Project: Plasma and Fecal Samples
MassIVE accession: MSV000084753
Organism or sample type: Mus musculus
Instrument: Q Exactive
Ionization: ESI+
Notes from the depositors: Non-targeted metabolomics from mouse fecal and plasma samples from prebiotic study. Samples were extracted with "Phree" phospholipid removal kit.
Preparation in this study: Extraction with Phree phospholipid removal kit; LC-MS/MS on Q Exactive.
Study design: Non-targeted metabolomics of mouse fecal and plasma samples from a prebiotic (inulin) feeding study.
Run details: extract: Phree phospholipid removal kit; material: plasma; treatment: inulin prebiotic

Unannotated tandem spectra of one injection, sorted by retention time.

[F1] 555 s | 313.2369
**strong, above 20% of base peak** 313.235 / 296.295 / 282.279
**weak, below 20%** 277.216 / 266.911 / 248.901 / 192.911

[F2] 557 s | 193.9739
**strong, above 20% of base peak** 171.038 / 153.041 / 153.027 / 135.044 / 130.017 / 129.979 / 111.969 / 108.961
**weak, below 20%** 181.034 / 170.973 / 170.958 / 169.022 / 155.974 / 152.995 / 152.948 / 151.011 / 146.956 / 141.970 / 136.076 / 102.949 / 89.973

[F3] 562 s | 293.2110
**strong, above 20% of base peak** 293.209 / 275.201 / 137.096 / 95.086
**weak, below 20%** 163.112 / 151.112 / 147.117 / 145.102 / 135.117 / 133.102 / 125.096 / 123.081 / 121.101 / 119.086 / 109.102 / 109.065 / 107.086 / 105.070 / 95.050 / 93.070 / 83.086 / 81.071

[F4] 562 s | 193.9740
**strong, above 20% of base peak** 171.038 / 153.041 / 153.028 / 135.044 / 130.017 / 129.979 / 111.969
**weak, below 20%** 193.976 / 181.035 / 176.071 / 170.973 / 170.959 / 169.022 / 166.087 / 154.025 / 153.091 / 152.949 / 152.118 / 151.012 / 141.970 / 125.964 / 108.961

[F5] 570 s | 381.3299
**strong, above 20% of base peak** 381.330
**weak, below 20%** 365.298 / 363.319 / 347.288 / 340.196 / 145.043 / 131.027 / 129.048 / 113.016

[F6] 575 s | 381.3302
**strong, above 20% of base peak** 381.330
**weak, below 20%** 365.299 / 363.318 / 347.288 / 257.241 / 147.023 / 145.043 / 131.028 / 129.048 / 113.017

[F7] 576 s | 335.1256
**strong, above 20% of base peak** 335.125
**weak, below 20%** 169.787 / 161.944

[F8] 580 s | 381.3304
**strong, above 20% of base peak** 381.330
**weak, below 20%** 372.115 / 365.297 / 363.319 / 347.288 / 345.274 / 147.022 / 145.043 / 131.027 / 129.048 / 113.017

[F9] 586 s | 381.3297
**strong, above 20% of base peak** 381.330
**weak, below 20%** 365.297 / 363.319 / 347.288 / 345.273 / 147.022 / 145.043 / 131.027 / 129.048 / 113.017

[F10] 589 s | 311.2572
**strong, above 20% of base peak** 311.256 / 293.247 / 275.237 / 135.117 / 121.101 / 105.070 / 95.086 / 91.055
**weak, below 20%** 233.133 / 219.117 / 205.101 / 175.148 / 161.133 / 149.132 / 123.117 / 109.102 / 107.086 / 97.065 / 93.070 / 83.086 / 81.070 / 79.055

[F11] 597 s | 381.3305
**strong, above 20% of base peak** 381.330
**weak, below 20%** 365.298 / 363.320 / 347.287 / 345.273 / 147.022 / 145.043 / 131.027 / 129.048 / 113.017

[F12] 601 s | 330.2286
**strong, above 20% of base peak** 307.212 / 239.113 / 171.014
**weak, below 20%** 223.118 / 221.102 / 194.030 / 155.019 / 153.004

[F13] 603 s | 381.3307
**strong, above 20% of base peak** 381.330
**weak, below 20%** 365.298 / 363.319 / 347.288 / 345.276 / 147.022 / 145.043 / 131.027 / 129.048 / 113.017 / 95.016

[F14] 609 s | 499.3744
**strong, above 20% of base peak** 380.242 / 324.181 / 268.118 / 250.107 / 226.951 / 178.123 / 158.964 / 90.977
**weak, below 20%** 499.376 / 222.113 / 204.102 / 176.107 / 149.096

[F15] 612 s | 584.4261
**strong, above 20% of base peak** 395.254 / 321.181
**weak, below 20%** 539.370 / 469.325 / 465.297 / 367.259 / 339.192 / 293.187 / 265.192 / 265.118

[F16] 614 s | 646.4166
**strong, above 20% of base peak** 481.243 / 453.248 / 425.181 / 379.175 / 351.179 / 351.108 / 305.102 / 289.143 / 277.107 / 215.070 / 187.075
**weak, below 20%** 435.237 / 391.212 / 361.164 / 333.169 / 323.112 / 317.138 / 261.076 / 259.096 / 243.065 / 233.081 / 99.045

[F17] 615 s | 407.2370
**strong, above 20% of base peak** 407.241
**weak, below 20%** 366.234 / 361.329 / 351.179 / 338.238 / 330.012 / 295.153 / 281.202 / 281.173 / 274.052 / 227.017 / 186.067 / 169.048 / 167.034 / 166.817 / 149.024 / 143.956 / 135.004 / 95.086 / 81.071 / 80.022

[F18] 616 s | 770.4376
**strong, above 20% of base peak** 770.436 / 404.161 / 301.211 / 226.952 / 158.964
**weak, below 20%** 697.405 / 457.251 / 445.188 / 430.913 / 362.927 / 361.261 / 306.795 / 90.983 / 90.977 / 88.998

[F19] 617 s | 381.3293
**strong, above 20% of base peak** 381.329
**weak, below 20%** 365.298 / 363.319 / 347.289 / 345.274 / 147.022 / 145.043 / 131.027 / 129.048 / 113.017

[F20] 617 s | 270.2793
**strong, above 20% of base peak** 270.279 / 158.154

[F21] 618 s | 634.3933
**strong, above 20% of base peak** 634.392
**weak, below 20%** 578.330 / 532.326 / 525.446 / 504.255 / 379.278 / 226.952 / 194.892 / 158.964 / 90.977

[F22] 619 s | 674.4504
**strong, above 20% of base peak** 555.319 / 481.245 / 435.239 / 425.179 / 391.211 / 381.156 / 363.215 / 351.109 / 335.147 / 325.091 / 317.138 / 307.081 / 305.100 / 289.143 / 279.087 / 263.091 / 261.076 / 243.065 / 233.080 / 227.128 / 215.070 / 187.076

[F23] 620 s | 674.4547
**strong, above 20% of base peak** 618.322 / 555.316 / 425.181 / 391.211 / 383.115 / 325.093 / 317.138 / 307.083 / 289.142 / 261.075 / 215.070 / 198.910 / 187.076 / 135.934 / 120.058 / 89.060

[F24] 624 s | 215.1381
**strong, above 20% of base peak** 215.138 / 147.038
**weak, below 20%** 199.106 / 192.019 / 149.018 / 133.023 / 115.013

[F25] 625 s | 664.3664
**strong, above 20% of base peak** 423.236 / 421.220 / 407.240 / 309.167 / 307.152 / 293.136 / 266.149 / 151.073
**weak, below 20%** 565.299 / 523.473 / 456.338 / 435.234 / 387.156 / 346.788 / 341.149 / 298.139 / 297.160 / 295.143 / 279.156 / 166.096 / 153.053 / 123.042

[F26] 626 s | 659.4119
**strong, above 20% of base peak** 455.334 / 339.107 / 226.951 / 158.964 / 90.977
**weak, below 20%** 466.245 / 323.114 / 283.045 / 267.050 / 265.035 / 255.049 / 249.039 / 237.040 / 209.045 / 193.050 / 191.034 / 184.888 / 181.049 / 175.039 / 165.055 / 163.039 / 135.044

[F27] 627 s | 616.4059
**strong, above 20% of base peak** 433.222 / 423.238 / 377.159 / 359.149 / 349.164 / 331.154 / 303.159 / 303.086 / 285.076 / 275.091 / 257.081 / 247.096
**weak, below 20%** 451.233 / 405.227 / 395.170 / 339.108 / 321.169 / 293.102 / 267.065 / 231.102 / 229.086 / 219.102

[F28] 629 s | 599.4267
**strong, above 20% of base peak** 378.191 / 322.128 / 304.118 / 294.133 / 276.123 / 232.133 / 230.117 / 204.138 / 169.050
**weak, below 20%** 508.327 / 452.264 / 350.196 / 332.186 / 278.139 / 260.128 / 258.112 / 248.128 / 203.107 / 202.123 / 141.055 / 136.076

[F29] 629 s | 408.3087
**strong, above 20% of base peak** 250.178 / 221.175 / 94.027 / 81.019
**weak, below 20%** 301.211 / 266.172 / 248.162 / 236.162 / 220.167 / 206.152 / 192.136 / 178.120 / 164.105 / 150.089 / 136.073 / 122.058 / 108.042

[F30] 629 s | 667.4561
**strong, above 20% of base peak** 523.338 / 449.264 / 375.191 / 347.196 / 245.128
**weak, below 20%** 421.270 / 393.202 / 333.180 / 319.202 / 318.188 / 317.186 / 305.186 / 291.134 / 273.123 / 231.113 / 217.133

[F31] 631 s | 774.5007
**strong, above 20% of base peak** 479.192 / 433.186 / 423.129 / 377.123 / 359.113 / 331.118 / 269.081
**weak, below 20%** 609.327 / 553.265 / 507.259 / 451.197 / 405.191 / 405.118 / 395.134 / 315.086 / 313.107 / 287.091 / 241.086 / 225.075 / 183.065 / 171.065 / 99.045

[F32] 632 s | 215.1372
**strong, above 20% of base peak** 215.138 / 147.039
**weak, below 20%** 199.106 / 192.019 / 174.090 / 149.018 / 133.023 / 115.013

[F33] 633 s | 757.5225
**strong, above 20% of base peak** 480.223 / 462.212 / 434.217 / 388.212 / 378.154 / 332.149 / 286.143
**weak, below 20%** 592.347 / 536.284 / 433.183 / 423.132 / 416.207 / 406.149 / 370.202 / 360.144 / 331.118 / 314.139 / 304.154 / 269.080 / 268.133 / 258.149 / 240.138

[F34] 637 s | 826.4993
**strong, above 20% of base peak** 826.500 / 432.192 / 329.243
**weak, below 20%** 753.470 / 476.216 / 461.196 / 456.193 / 450.201 / 162.907 / 88.998

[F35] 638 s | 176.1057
**strong, above 20% of base peak** 176.106 / 135.079 / 134.071
**weak, below 20%** 153.090 / 94.053 / 82.053

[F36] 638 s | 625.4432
**strong, above 20% of base peak** 625.434 / 404.207 / 348.144 / 330.135 / 304.155 / 302.139 / 274.145 / 258.149 / 256.133 / 181.050
**weak, below 20%** 534.344 / 478.283 / 436.381 / 376.214 / 358.201 / 330.208 / 320.150 / 286.143 / 284.129 / 229.123 / 173.061 / 150.092

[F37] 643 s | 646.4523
**strong, above 20% of base peak** 425.289 / 379.211 / 351.216 / 305.138 / 277.143 / 249.148 / 249.076 / 221.081 / 203.070 / 175.075 / 161.060
**weak, below 20%** 453.284 / 425.217 / 369.154 / 323.149 / 313.092 / 295.081 / 267.086 / 263.128 / 233.153 / 231.065 / 193.086

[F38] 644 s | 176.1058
**strong, above 20% of base peak** 176.106 / 135.079 / 134.071
**weak, below 20%** 153.090 / 108.068 / 94.053 / 82.053

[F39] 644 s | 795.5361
**strong, above 20% of base peak** 651.421 / 577.349 / 521.286 / 447.212 / 419.218 / 401.208 / 373.212
**weak, below 20%** 549.350 / 503.276 / 493.289 / 475.280 / 465.225 / 447.284 / 429.202 / 391.223 / 345.145 / 327.134 / 317.149 / 299.138 / 279.171 / 271.145 / 85.077

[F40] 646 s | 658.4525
**strong, above 20% of base peak** 437.217 / 391.211 / 381.154 / 363.216 / 335.149 / 325.092 / 317.138 / 307.081 / 289.143 / 279.086 / 275.128 / 263.091 / 261.148 / 261.076 / 243.065 / 235.096 / 233.081 / 219.065 / 217.086 / 215.070 / 189.091 / 187.075

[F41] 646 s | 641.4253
**strong, above 20% of base peak** 391.211 / 363.216 / 335.149 / 325.092 / 317.138 / 307.081 / 289.143 / 279.086 / 275.128 / 263.091 / 261.148 / 261.076 / 243.065 / 233.081 / 219.065 / 217.086 / 215.070 / 191.070 / 187.075
**weak, below 20%** 235.096 / 189.091 / 159.080

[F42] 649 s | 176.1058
**strong, above 20% of base peak** 176.106 / 135.079 / 134.071
**weak, below 20%** 94.053 / 82.053

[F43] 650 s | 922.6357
**strong, above 20% of base peak** 701.399 / 657.410 / 571.265 / 527.274 / 525.260 / 515.203 / 497.191 / 487.208 / 471.213 / 469.197 / 453.201 / 451.186 / 443.221 / 441.201 / 425.207 / 423.191 / 407.196 / 405.181 / 395.197 / 379.202 / 176.107 / 85.077

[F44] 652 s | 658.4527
**strong, above 20% of base peak** 437.216 / 391.212 / 381.155 / 363.217 / 335.149 / 325.092 / 317.138 / 307.081 / 289.143 / 279.086 / 275.128 / 263.091 / 261.149 / 261.076 / 243.065 / 235.097 / 233.081 / 219.065 / 217.086 / 215.070 / 191.071 / 187.075

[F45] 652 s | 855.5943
**strong, above 20% of base peak** 514.280 / 504.223 / 458.217 / 448.160 / 430.150 / 402.155 / 384.144 / 356.149 / 338.138 / 328.154 / 310.144
**weak, below 20%** 634.358 / 588.352 / 532.290 / 476.228 / 440.207 / 420.165 / 412.212 / 374.160 / 366.133 / 340.154 / 282.149

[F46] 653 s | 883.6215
**strong, above 20% of base peak** 634.359 / 588.353 / 514.280 / 504.224 / 458.216 / 448.162 / 440.206 / 430.152 / 420.163 / 412.213 / 402.155 / 384.144 / 356.149 / 338.139 / 310.143
**weak, below 20%** 578.299 / 486.284 / 476.227 / 374.160 / 328.156 / 128.119 / 126.103

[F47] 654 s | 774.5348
**strong, above 20% of base peak** 507.295 / 433.222 / 423.165 / 405.227 / 377.159 / 367.102 / 359.149 / 349.092 / 339.107 / 331.154 / 321.097 / 303.086 / 275.091 / 257.081 / 229.086
**weak, below 20%** 553.301 / 497.238 / 451.233 / 349.162 / 303.159 / 293.102 / 247.096

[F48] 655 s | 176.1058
**strong, above 20% of base peak** 176.106 / 135.079 / 134.071
**weak, below 20%** 153.090 / 108.069 / 95.061 / 94.053 / 93.045 / 82.053

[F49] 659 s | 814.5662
**strong, above 20% of base peak** 565.301 / 519.295 / 509.238 / 463.232 / 445.222 / 435.165 / 389.159 / 379.102 / 371.149 / 361.092 / 351.107 / 343.154 / 333.097 / 315.086 / 287.091 / 269.081 / 241.086
**weak, below 20%** 407.170 / 317.102 / 305.102 / 289.107 / 259.096

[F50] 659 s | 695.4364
**strong, above 20% of base peak** 445.222 / 389.159 / 379.103 / 371.149 / 351.107 / 343.154 / 333.097 / 315.086 / 289.107 / 287.091 / 269.081 / 241.086 / 213.091
**weak, below 20%** 361.092 / 329.138 / 317.102 / 305.102 / 297.076 / 271.096 / 259.096 / 243.102 / 181.050

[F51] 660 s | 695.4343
**strong, above 20% of base peak** 445.221 / 389.159 / 379.102 / 371.149 / 361.093 / 351.108 / 343.154 / 333.097 / 315.086 / 289.107 / 287.091 / 269.081 / 241.086 / 227.070 / 213.091
**weak, below 20%** 417.227 / 317.102 / 305.101 / 297.076 / 271.096 / 259.096 / 243.102

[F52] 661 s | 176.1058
**strong, above 20% of base peak** 176.106 / 135.079 / 134.071
**weak, below 20%** 153.090 / 108.069 / 94.053 / 82.053

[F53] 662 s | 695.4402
**strong, above 20% of base peak** 417.227 / 343.154 / 287.091 / 269.081 / 241.086 / 213.091
**weak, below 20%** 491.298 / 445.222 / 389.231 / 389.158 / 371.149 / 361.165 / 333.097 / 325.143 / 315.158 / 315.086 / 297.077 / 287.163 / 271.096 / 259.097 / 227.071 / 199.076

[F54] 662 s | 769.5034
**strong, above 20% of base peak** 445.222 / 417.227 / 343.154 / 287.092 / 269.081 / 241.086
**weak, below 20%** 519.293 / 491.300 / 389.232 / 389.159 / 379.103 / 371.149 / 361.163 / 333.098 / 315.159 / 315.086 / 297.075 / 287.163 / 259.095 / 227.070 / 213.091 / 199.075

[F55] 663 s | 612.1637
**strong, above 20% of base peak** 355.070 / 299.062 / 225.043 / 223.064
**weak, below 20%** 373.081 / 371.102 / 297.082 / 285.010 / 283.030 / 281.051 / 227.022 / 91.058

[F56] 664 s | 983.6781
**strong, above 20% of base peak** 632.307 / 586.301 / 576.244 / 520.181 / 512.228 / 502.171 / 474.176 / 456.165 / 438.155 / 428.170 / 410.160 / 392.149 / 382.165 / 364.154
**weak, below 20%** 642.363 / 568.290 / 530.238 / 484.233 / 484.159 / 466.222 / 366.170 / 336.159

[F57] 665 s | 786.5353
**strong, above 20% of base peak** 519.296 / 445.222 / 417.227 / 389.159 / 379.103 / 371.149 / 343.154 / 333.097 / 315.159 / 315.086 / 287.091 / 269.081 / 241.086
**weak, below 20%** 491.300 / 435.165 / 389.232 / 361.164 / 351.108 / 289.107 / 259.097 / 227.070 / 213.091

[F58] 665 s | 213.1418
**strong, above 20% of base peak** 213.142 / 145.043
**weak, below 20%** 197.110 / 195.131 / 190.004 / 179.100 / 147.022 / 131.027 / 129.048 / 113.017 / 88.076

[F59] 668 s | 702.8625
**strong, above 20% of base peak** 226.951 / 158.964 / 90.977
**weak, below 20%** 430.914 / 362.927 / 294.938

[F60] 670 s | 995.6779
**strong, above 20% of base peak** 644.307 / 598.301 / 588.244 / 542.239 / 532.182 / 524.228 / 514.172 / 486.175 / 468.166 / 450.154 / 440.170 / 422.160 / 404.149 / 394.165 / 376.154 / 348.159
**weak, below 20%** 654.366 / 580.292 / 478.223 / 470.181 / 424.175 / 378.170

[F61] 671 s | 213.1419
**strong, above 20% of base peak** 213.142 / 145.043
**weak, below 20%** 197.111 / 195.131 / 190.004 / 179.100 / 147.022 / 131.027 / 129.048 / 113.017 / 88.076

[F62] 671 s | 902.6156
**strong, above 20% of base peak** 635.378 / 561.307 / 533.309 / 505.241 / 487.233 / 459.237 / 431.169 / 413.161 / 403.177 / 385.165 / 375.106 / 357.168 / 357.098 / 329.103 / 311.091 / 301.106 / 283.096 / 269.081
**weak, below 20%** 617.364 / 343.154 / 255.101 / 241.086

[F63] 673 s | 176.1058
**strong, above 20% of base peak** 176.106 / 135.079 / 134.071
**weak, below 20%** 94.053 / 82.053
